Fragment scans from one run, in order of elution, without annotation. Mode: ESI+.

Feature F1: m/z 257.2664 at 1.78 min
- Major (>25%): 103.074 117.091 123.115 125.097 135.114 139.110 145.123 149.133 163.148 167.142 173.154 187.170 201.183 219.210

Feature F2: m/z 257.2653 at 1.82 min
- Major (>25%): 103.075 117.090 135.117 145.122 205.180 219.210
- Moderate (5-25%): 121.104 125.095 131.106 133.086 139.110 163.151 173.152 187.166

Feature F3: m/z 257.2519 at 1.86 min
- Major (>25%): 95.083 101.057 103.077 104.078 117.092 131.110 135.116 145.122 149.131 153.128 173.153 201.180 219.208 220.214

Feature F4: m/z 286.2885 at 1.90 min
- Major (>25%): 103.074 117.088 125.120 139.107 159.140 164.048 187.169 191.176 201.190 233.209 266.257 267.271 272.243 284.268

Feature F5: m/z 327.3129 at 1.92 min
- Major (>25%): 267.266 285.279 303.289
- Moderate (5-25%): 125.097 268.270 286.281 304.291
- Minor (<5%): 95.086 109.100 131.107 137.133 220.218 248.245 267.221

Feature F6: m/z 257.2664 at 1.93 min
- Major (>25%): 101.059 103.077 111.117 117.091 123.116 131.107 139.111 173.151 187.168 201.186 219.216
- Moderate (5-25%): 118.093 149.126 167.139

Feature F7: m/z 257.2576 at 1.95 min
- Major (>25%): 95.084 103.075 111.117 123.118 125.096 131.107 153.124 181.156 187.171 213.921 215.204 219.206 239.147 239.232

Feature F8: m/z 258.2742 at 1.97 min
- Major (>25%): 101.060 103.075 111.080 121.106 125.097 127.102 131.108 135.114 163.144 195.174 201.191 219.206 233.212 237.222

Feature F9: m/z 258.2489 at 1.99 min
- Major (>25%): 97.062 103.075 107.087 111.078 131.105 139.110 149.134 177.166 187.167 201.185 258.249
- Moderate (5-25%): 99.085 125.096 205.181

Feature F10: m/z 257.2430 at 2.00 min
- Major (>25%): 95.086 97.065 103.074 117.091 118.098 121.101 135.117 173.157 187.167 191.161 201.186 215.199 219.214 237.229

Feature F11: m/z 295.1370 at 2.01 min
- Major (>25%): 257.248 275.261
- Moderate (5-25%): 93.069 95.088 117.090 131.105 137.135 166.087 179.143 219.212 221.222 227.956 232.096 239.238

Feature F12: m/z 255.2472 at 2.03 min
- Major (>25%): 91.055 97.102 108.089 109.101 111.115 123.118 131.105 135.122 139.111 153.134 177.166 187.166 201.181 231.934

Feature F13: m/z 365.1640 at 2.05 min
- Major (>25%): 149.021 167.065 186.058 192.138 213.049 230.044 280.902 303.132 351.111 358.218 363.150

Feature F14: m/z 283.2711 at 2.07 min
- Major (>25%): 94.077 95.089 97.104 101.059 125.094 141.160 149.131 153.127 163.146 187.170 215.201 223.093 244.066 265.247

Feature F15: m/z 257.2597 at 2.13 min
- Major (>25%): 103.075 104.076 111.079 117.091 121.102 123.120 135.119 139.114 145.121 149.130 181.082 201.183 219.208
- Moderate (5-25%): 125.094

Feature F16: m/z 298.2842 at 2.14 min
- Major (>25%): 257.247 275.259
- Moderate (5-25%): 103.073 109.103 123.117 131.105 173.155 239.237 240.241 258.249 259.250 276.260
- Minor (<5%): 97.064 153.124

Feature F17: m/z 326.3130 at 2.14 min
- Major (>25%): 285.279 303.290
- Moderate (5-25%): 103.074 123.117 137.130 159.139 173.151 267.269 286.282 304.294
- Minor (<5%): 141.159 187.162 229.217 249.259

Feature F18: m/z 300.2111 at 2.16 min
- Major (>25%): 257.248 258.252
- Moderate (5-25%): 103.077 133.086 173.152 219.196 239.237 240.235 275.258 276.261 283.177 285.278
- Minor (<5%): 109.065 121.103

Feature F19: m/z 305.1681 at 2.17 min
- Major (>25%): 137.059 138.062 285.279 286.284 303.173 303.294
- Moderate (5-25%): 109.100 116.915 127.145 153.048 165.069 193.051 233.118 262.987

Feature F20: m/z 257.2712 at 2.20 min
- Major (>25%): 107.086 117.090 125.133 128.151 131.108 146.120 153.125 163.077 167.144 201.185 205.141 219.214 228.046 255.229

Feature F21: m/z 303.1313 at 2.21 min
- Major (>25%): 137.060 285.276
- Moderate (5-25%): 117.072 122.036 138.062 141.067 154.073 170.072 219.099 226.144 236.051 247.232 272.076 294.918

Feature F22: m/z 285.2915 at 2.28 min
- Major (>25%): 103.075 111.082 117.094 125.096 149.132 153.127 163.147 173.153 187.170 215.198 229.214 247.241 265.248 283.151

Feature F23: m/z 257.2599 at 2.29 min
- Major (>25%): 103.074 117.090 125.097 145.122 163.137 173.155
- Moderate (5-25%): 97.065 109.104 139.146 159.132 177.165 182.162 187.167 219.200

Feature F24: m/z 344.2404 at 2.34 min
- Major (>25%): 133.087 163.077 177.109 327.201 328.199
- Moderate (5-25%): 104.862 105.032 129.058 134.092 141.006 147.045 185.078 233.082 332.119

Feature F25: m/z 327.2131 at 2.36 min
- Major (>25%): 285.278 303.288
- Moderate (5-25%): 109.101 123.116 133.085 267.270 268.273 286.281 325.153
- Minor (<5%): 125.096 136.076 141.162 249.258 287.273

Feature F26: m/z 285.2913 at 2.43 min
- Major (>25%): 103.075 109.101 111.081 117.089 123.117 131.108 135.117 139.113 149.130 173.157 191.179 229.214 247.244 283.152

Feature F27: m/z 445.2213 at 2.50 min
- Major (>25%): 247.133 265.145 266.146
- Moderate (5-25%): 140.047 154.092 163.070 193.083 197.055 235.132 241.065 244.087 248.132 427.067 428.222

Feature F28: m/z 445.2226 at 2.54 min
- Major (>25%): 247.132 265.143
- Moderate (5-25%): 111.043 119.086 130.069 136.050 145.048 156.093 167.106 197.097 217.122 248.139 266.146 415.300

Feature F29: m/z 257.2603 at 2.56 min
- Major (>25%): 101.059 103.074 117.090 118.091 121.102 129.093 135.117 139.111 145.123 149.137 181.161 187.169 201.183 237.221

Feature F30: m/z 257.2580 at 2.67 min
- Major (>25%): 103.075 109.102 111.119 117.091 125.095 145.120 149.094 149.133 153.094 159.134 201.192 202.195 207.140 221.155

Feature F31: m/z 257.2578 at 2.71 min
- Major (>25%): 95.085 103.075 107.089 109.098 117.090 125.096 131.109 149.127 159.139 163.146 167.139 177.164 219.209 237.222

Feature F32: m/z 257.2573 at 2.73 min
- Major (>25%): 95.088 103.076 111.078 117.092 135.116 143.106 160.145 173.151 174.156 219.198 231.935
- Moderate (5-25%): 139.111 151.110 151.150

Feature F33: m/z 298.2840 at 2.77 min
- Major (>25%): 257.247
- Moderate (5-25%): 111.118 117.091 135.119 159.137 239.235 240.239 258.250 275.257 276.259
- Minor (<5%): 106.085 132.109 149.096 281.052

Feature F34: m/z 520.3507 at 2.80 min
- Major (>25%): 133.083 221.140 503.305 504.317
- Moderate (5-25%): 134.088 169.065 177.113 179.079 219.104 281.138 309.188 373.190 508.005 518.382

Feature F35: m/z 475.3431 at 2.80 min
- Major (>25%): 126.038 149.055 212.075 221.078 229.872 248.023 255.048 267.143 303.124 324.128 339.145 416.091 433.207 455.354

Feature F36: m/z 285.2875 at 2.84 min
- Major (>25%): 103.076 121.103 125.097 136.119 145.123 159.137 172.181 183.119 187.167 199.089 229.210 261.042 263.071 267.173

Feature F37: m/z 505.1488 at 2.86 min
- Major (>25%): 97.100 133.093 137.058 139.030 143.110 227.197 233.118 261.107 268.067 289.179 295.694 365.369 409.237 502.200

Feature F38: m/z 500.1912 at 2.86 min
- Major (>25%): 181.050
- Moderate (5-25%): 140.049 140.949 153.050 171.064 199.057 277.093 301.088 325.092 337.105 343.101 367.108 473.242 482.312

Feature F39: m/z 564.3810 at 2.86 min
- Major (>25%): 547.332 548.334
- Moderate (5-25%): 133.083 134.090 177.110 214.049 219.120 221.138 265.164 371.228 441.264 503.311 549.335 560.854

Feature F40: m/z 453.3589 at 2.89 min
- Major (>25%): 98.974 100.112 159.000 182.153 198.083 211.094 222.140 266.140 277.047 341.007 378.107 435.334 450.470 451.217

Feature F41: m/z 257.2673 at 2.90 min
- Major (>25%): 103.075 109.063 110.105 116.968 125.102 131.107 139.112 145.123 146.084 167.143 173.153 201.187 215.199 237.222

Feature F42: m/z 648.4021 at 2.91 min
- Major (>25%): 631.349 632.360
- Moderate (5-25%): 99.045 133.085 221.135 283.178 285.133 337.096 393.216 411.109 461.179 528.589 627.319 633.350

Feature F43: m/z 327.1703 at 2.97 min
- Major (>25%): 267.269 285.279 286.284 303.292
- Moderate (5-25%): 109.100 122.036 125.062 133.064 135.078 137.059 163.074 249.255 295.131 305.306

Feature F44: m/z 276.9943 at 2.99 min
- Major (>25%): 128.062 230.978 258.974
- Moderate (5-25%): 153.935 156.057 160.080 174.085 176.964 200.975 227.126 229.974 232.985 245.140 257.247

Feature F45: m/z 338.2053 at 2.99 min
- Major (>25%): 166.087 187.106 188.100 196.091 241.141 263.146 267.081 275.266 278.989 294.880 299.225 306.088 327.155 327.735

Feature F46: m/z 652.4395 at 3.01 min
- Major (>25%): 133.085 635.384
- Moderate (5-25%): 129.062 221.139 267.167 285.129 304.046 307.149 333.145 337.110 504.051 634.235 636.390 644.359

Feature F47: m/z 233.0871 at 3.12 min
- Major (>25%): 101.061 115.073 129.051 139.081 147.064 161.037 173.093 179.017 186.948 193.126 211.078 217.104

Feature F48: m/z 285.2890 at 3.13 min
- Major (>25%): 95.086 97.101 103.076 121.101 125.093 139.111 171.137 173.153 184.167 201.182 205.193 209.190 243.232 283.151

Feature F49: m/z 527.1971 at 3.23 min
- Major (>25%): 181.049 182.055 343.101
- Moderate (5-25%): 125.060 137.062 153.059 154.062 171.066 177.113 185.081 199.062 301.100 325.090 344.103

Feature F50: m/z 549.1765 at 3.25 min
- Major (>25%): 181.047 233.082 234.084 337.107 437.238
- Moderate (5-25%): 171.110 229.990 251.186 339.108 480.283 504.113 539.349 539.810 547.383

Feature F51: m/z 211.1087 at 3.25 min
- Major (>25%): 105.034 149.059
- Moderate (5-25%): 106.036 107.085 121.066 150.061 151.111 182.023 201.089
- Minor (<5%): 111.115 145.928 151.047 166.166 169.932

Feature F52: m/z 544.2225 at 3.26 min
- Major (>25%): 181.050 199.059 343.103
- Moderate (5-25%): 125.058 133.083 153.054 154.065 182.055 185.081 233.077 325.093 337.104 344.111 480.471

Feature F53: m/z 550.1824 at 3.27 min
- Major (>25%): 99.082 149.054 180.997 233.072 259.110 296.077 301.924 322.165 337.105 338.106 493.276 501.056 510.001 520.979

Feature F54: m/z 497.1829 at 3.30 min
- Major (>25%): 151.039 185.081 295.084 313.092
- Moderate (5-25%): 125.058 133.087 153.054 154.063 169.048 211.059 253.072 279.138 298.155 311.295

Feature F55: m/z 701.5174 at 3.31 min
- Major (>25%): 123.082 145.048 175.073 180.999 189.091 205.044 252.129 253.118 267.156 323.176 327.134 367.180 427.309 697.925

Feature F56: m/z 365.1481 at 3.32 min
- Major (>25%): 106.079 115.082 151.064 189.096 190.093 191.072 201.992 203.946 247.087 251.116 282.083 309.171 309.219 363.183

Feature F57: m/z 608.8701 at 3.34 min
- Major (>25%): 133.085 366.143 415.198 437.240 520.175 565.272 597.854 598.861 600.331 601.338 606.373 606.877 607.306 607.370

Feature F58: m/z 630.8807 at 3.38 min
- Major (>25%): 89.062 133.089 183.113 239.158 349.181 365.131 365.190 366.144 611.854 619.877 620.875 622.349 628.381 628.886

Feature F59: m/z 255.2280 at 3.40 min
- Major (>25%): 97.968 111.119 123.117 129.037 141.008 163.076 181.160 185.155 209.190 215.187 223.131 230.043 237.115 237.223

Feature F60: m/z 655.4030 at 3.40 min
- Major (>25%): 339.108 377.214 609.302 623.634 644.357 644.856 652.341 652.870 653.378 653.870
- Moderate (5-25%): 131.073 298.215 584.153 653.212

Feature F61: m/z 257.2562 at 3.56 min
- Major (>25%): 103.077 105.035 121.105 125.097 125.124 145.121 149.132 159.137 160.146 163.076 185.107 187.176 203.115 255.728

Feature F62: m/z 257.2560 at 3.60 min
- Major (>25%): 103.075 104.078 117.090 131.102 146.126 164.122 167.146 172.043 188.015 196.167 216.119 239.072 247.074 255.158

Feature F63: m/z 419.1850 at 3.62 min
- Major (>25%): 167.070 205.087 217.085 235.097 383.148
- Moderate (5-25%): 145.066 173.061 190.063 206.089 247.094 265.108 323.125 330.112 401.162

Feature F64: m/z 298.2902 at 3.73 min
- Major (>25%): 257.248
- Moderate (5-25%): 103.074 109.101 111.075 137.134 153.131 216.005 238.230 239.240 240.075 240.245 258.251 275.260 276.265

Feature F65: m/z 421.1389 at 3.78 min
- Major (>25%): 222.057
- Moderate (5-25%): 117.089 149.021 179.108 181.050 191.075 211.132 213.116 221.075 223.062 224.051 240.071 268.174 280.163

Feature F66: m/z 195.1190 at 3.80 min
- Major (>25%): 105.034
- Moderate (5-25%): 104.063 106.039 123.044 124.092 125.037 131.092 139.051 149.055 151.111 151.150 153.065 169.945 193.137

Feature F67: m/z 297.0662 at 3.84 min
- Major (>25%): 257.248 275.259
- Moderate (5-25%): 109.100 111.082 117.091 131.110 135.115 158.977 167.140 209.112 239.236 258.247 276.258
- Minor (<5%): 177.162

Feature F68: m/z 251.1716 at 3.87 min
- Major (>25%): 99.043 107.080 115.037 117.996 125.097 173.090 185.925 187.078 191.111 195.137 219.085 229.990 233.145 236.170

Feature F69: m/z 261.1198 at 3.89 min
- Major (>25%): 99.045 111.082 113.056 126.100 141.124 145.067 146.031 175.078 207.141 225.074 227.134 259.084 259.112 259.170

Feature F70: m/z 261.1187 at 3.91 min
- Major (>25%): 121.035 134.074 139.073 152.144 173.098 173.134 200.078 203.115 207.137 209.118 210.016 245.107

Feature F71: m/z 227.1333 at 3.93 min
- Major (>25%): 99.046 121.101 123.944 137.061 144.039 145.122 149.059 165.171 168.930 189.107 194.058 204.971 209.152 225.075

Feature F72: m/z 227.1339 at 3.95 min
- Major (>25%): 105.035 125.040 138.976 149.061 150.064 155.103 180.056 183.135 186.959 190.993 192.151 194.086 209.152 211.167

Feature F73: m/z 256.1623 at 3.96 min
- Major (>25%): 163.076
- Moderate (5-25%): 101.055 103.075 105.033 113.096 117.094 121.098 125.100 131.106 164.079 201.189 219.022 219.207 239.124

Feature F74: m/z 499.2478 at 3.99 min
- Major (>25%): 261.109 262.112
- Moderate (5-25%): 111.040 120.048 199.126 214.115 218.149 263.112 271.132 328.192 397.220 452.988 457.149 485.175

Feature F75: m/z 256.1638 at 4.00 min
- Major (>25%): 163.076
- Moderate (5-25%): 105.034 117.090 164.080 239.128
- Minor (<5%): 97.105 106.038 111.086 153.126 159.141 165.081 201.187 212.211 254.126

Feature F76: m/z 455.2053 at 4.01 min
- Major (>25%): 105.033 110.066 141.116 143.863 159.080 166.087 277.149 306.206 331.250 370.227 421.261 434.760 452.290 453.203

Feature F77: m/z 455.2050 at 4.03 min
- Major (>25%): 125.093 145.098 173.095 213.081 215.152 230.138 255.182 260.067 267.154 271.210 277.136 359.683 415.296 431.285

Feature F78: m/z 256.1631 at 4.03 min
- Major (>25%): 105.034 163.076
- Moderate (5-25%): 103.076 106.036 117.092 119.963 141.098 149.133 160.994 164.080 173.158 195.164 219.211 239.124

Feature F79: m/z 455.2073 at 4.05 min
- Major (>25%): 261.105 420.220 423.250 453.206
- Moderate (5-25%): 105.033 149.018 155.073 171.100 175.134 176.000 182.149 285.273 358.297 407.167

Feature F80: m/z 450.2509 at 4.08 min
- Major (>25%): 433.207 434.213 447.290
- Moderate (5-25%): 111.045 123.080 173.082 227.128 245.134 285.277 293.172 339.123 394.147 448.299 450.246

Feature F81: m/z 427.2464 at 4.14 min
- Major (>25%): 124.050 185.115 209.167 211.093 233.124 260.074 266.055 269.090 273.175 324.088 353.130 360.170 392.239 425.250

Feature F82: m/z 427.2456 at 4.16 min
- Major (>25%): 135.110 150.069 196.107 233.115 246.089 257.100 273.197 289.139 307.205 336.699 339.987 393.220 404.300 425.240

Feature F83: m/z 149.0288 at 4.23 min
- Major (>25%): 105.034 107.085 109.110 121.028 127.048
- Moderate (5-25%): 93.033 105.143

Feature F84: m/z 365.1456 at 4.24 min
- Major (>25%): 134.070 148.042 162.088 165.043 198.969 266.140 304.091 331.178 342.654 363.177

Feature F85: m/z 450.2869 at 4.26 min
- Major (>25%): 227.126 245.138 415.229
- Moderate (5-25%): 189.113 228.133 233.082 246.140 257.250 353.201 397.222 398.220 416.245
- Minor (<5%): 404.212 434.200

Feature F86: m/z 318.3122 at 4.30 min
- Major (>25%): 98.097 129.053 133.107 155.111 233.185 245.026 247.138 273.264 284.169

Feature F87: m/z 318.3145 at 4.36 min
- Major (>25%): 116.041 116.107 143.932 149.060 155.091 167.003 172.142 189.110 219.069 228.996 241.185 242.100 263.195 283.159

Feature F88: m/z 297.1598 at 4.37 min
- Major (>25%): 107.049 257.247
- Moderate (5-25%): 122.072 123.116 125.133 133.065 137.133 177.128 191.178 239.239 240.245 258.247 275.259 276.261

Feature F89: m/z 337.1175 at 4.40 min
- Major (>25%): 141.090 239.112 245.154 253.131 257.244 259.119 302.045 311.204 319.889 335.129 335.186

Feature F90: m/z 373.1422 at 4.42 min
- Major (>25%): 110.120 151.079 153.018 165.127 189.052 205.203 208.147 216.119 283.075 285.069 296.064 298.055 343.078 371.242

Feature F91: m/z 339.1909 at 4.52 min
- Major (>25%): 337.102
- Moderate (5-25%): 110.068 112.988 121.104 123.080 145.046 175.107 186.041 189.162 193.120 217.814 279.208 303.197 311.204

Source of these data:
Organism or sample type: Homo sapiens
Mass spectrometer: maXis
Preparation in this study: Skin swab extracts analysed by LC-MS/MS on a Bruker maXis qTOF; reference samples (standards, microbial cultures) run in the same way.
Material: skin swab
Dataset: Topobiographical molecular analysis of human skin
